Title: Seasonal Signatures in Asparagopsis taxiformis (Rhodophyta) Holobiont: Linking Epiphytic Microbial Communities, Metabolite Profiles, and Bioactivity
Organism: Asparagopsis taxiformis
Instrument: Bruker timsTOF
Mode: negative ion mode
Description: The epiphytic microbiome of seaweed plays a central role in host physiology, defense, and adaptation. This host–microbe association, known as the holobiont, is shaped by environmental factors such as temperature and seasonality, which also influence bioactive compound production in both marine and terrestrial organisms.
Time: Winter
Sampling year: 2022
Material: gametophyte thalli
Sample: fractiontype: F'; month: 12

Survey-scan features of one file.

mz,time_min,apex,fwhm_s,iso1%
184.928,0.50,2.3e4,7,-
446.624,0.50,2.2e4,7,-
182.930,0.50,2.2e4,7,-
340.750,0.50,2.0e4,7,-
318.742,0.50,1.9e4,7,-
464.769,0.50,1.9e4,7,-
320.740,0.50,1.8e4,5,-
468.765,0.50,1.7e4,7,-
268.846,0.50,1.7e4,7,-
272.842,0.50,1.7e4,7,-
464.667,0.50,1.7e4,5,-
270.826,0.50,1.6e4,7,-
266.830,0.50,1.5e4,7,-
176.920,0.50,1.5e4,7,-
173.132,0.50,1.4e4,5,-
178.917,0.50,1.3e4,7,-
320.845,0.50,1.3e4,9,-
484.671,0.50,1.2e4,7,-
322.842,0.50,1.2e4,7,-
238.835,0.50,1.1e4,7,-
308.827,0.50,1.1e4,5,-
362.751,0.50,1.0e4,5,-
612.533,0.50,1.0e4,7,-
310.825,0.50,9.8e3,7,-
206.930,0.50,9.7e3,9,-
204.897,0.50,9.3e3,9,-
173.304,0.50,8.9e3,5,-
190.917,0.50,8.7e3,7,-
202.899,0.50,8.7e3,9,-
340.871,0.50,8.6e3,5,-
188.920,0.50,8.3e3,5,-
482.677,0.50,8.2e3,5,-
208.928,0.50,8.0e3,11,-
410.687,0.50,7.8e3,7,-
412.736,0.50,7.5e3,5,-
160.965,0.50,7.4e3,10,-
160.922,0.50,7.3e3,9,-
162.920,0.50,7.0e3,9,-
288.837,0.50,6.8e3,9,-
316.744,0.50,6.7e3,5,-
418.680,0.50,6.6e3,7,-
304.849,0.50,6.3e3,9,-
332.811,0.50,6.2e3,9,-
219.925,0.50,6.1e3,5,-
173.482,0.50,6.1e3,7,-
304.805,0.50,6.0e3,7,-
330.812,0.50,5.6e3,7,-
366.765,0.53,2.3e5,9,5
418.781,0.53,1.4e5,7,6
348.755,0.53,8.6e4,26,-
350.753,0.53,8.4e4,27,6
364.767,0.53,7.5e4,9,-
370.761,0.53,7.2e4,9,-
416.783,0.53,5.0e4,7,-
422.777,0.53,4.7e4,7,-
324.755,0.53,4.7e4,7,-
326.752,0.53,4.6e4,7,-
344.741,0.53,3.9e4,17,-
444.626,0.53,3.0e4,7,-
416.631,0.53,2.8e4,9,-
220.831,0.53,2.6e4,7,-
580.542,0.53,2.3e4,7,-
582.540,0.53,2.2e4,7,-
322.757,0.53,2.1e4,7,-
442.628,0.53,2.0e4,7,-
610.535,0.53,1.9e4,7,-
418.629,0.53,1.9e4,9,-
552.548,0.53,1.9e4,7,-
608.537,0.53,1.8e4,7,-
414.633,0.53,1.8e4,9,-
554.546,0.53,1.8e4,7,-
402.770,0.53,1.8e4,7,-
402.786,0.53,1.7e4,7,-
302.834,0.53,1.7e4,7,-
173.014,0.53,1.7e4,18,-
401.785,0.53,1.7e4,7,-
181.054,0.53,1.6e4,7,-
404.784,0.53,1.6e4,7,-
399.786,0.53,1.6e4,7,-
400.771,0.53,1.5e4,7,-
328.750,0.53,1.5e4,7,-
578.544,0.53,1.3e4,5,-
300.836,0.53,1.1e4,7,-
286.839,0.53,1.1e4,9,-
190.898,0.53,1.0e4,7,-
192.896,0.53,1.0e4,7,-
346.779,0.53,1.0e4,7,-
252.752,0.53,9.8e3,5,-
394.727,0.53,8.7e3,9,-
304.832,0.53,8.6e3,7,-
338.752,0.53,8.5e3,7,-
408.758,0.53,6.5e3,9,-
406.761,0.53,6.5e3,9,-
448.621,0.53,6.0e3,7,-
403.783,0.53,6.0e3,7,-
284.841,0.53,5.8e3,9,-
320.759,0.53,5.8e3,7,-
406.782,0.53,5.8e3,7,-
346.739,0.56,1.0e5,17,6
278.717,0.56,4.6e4,11,-
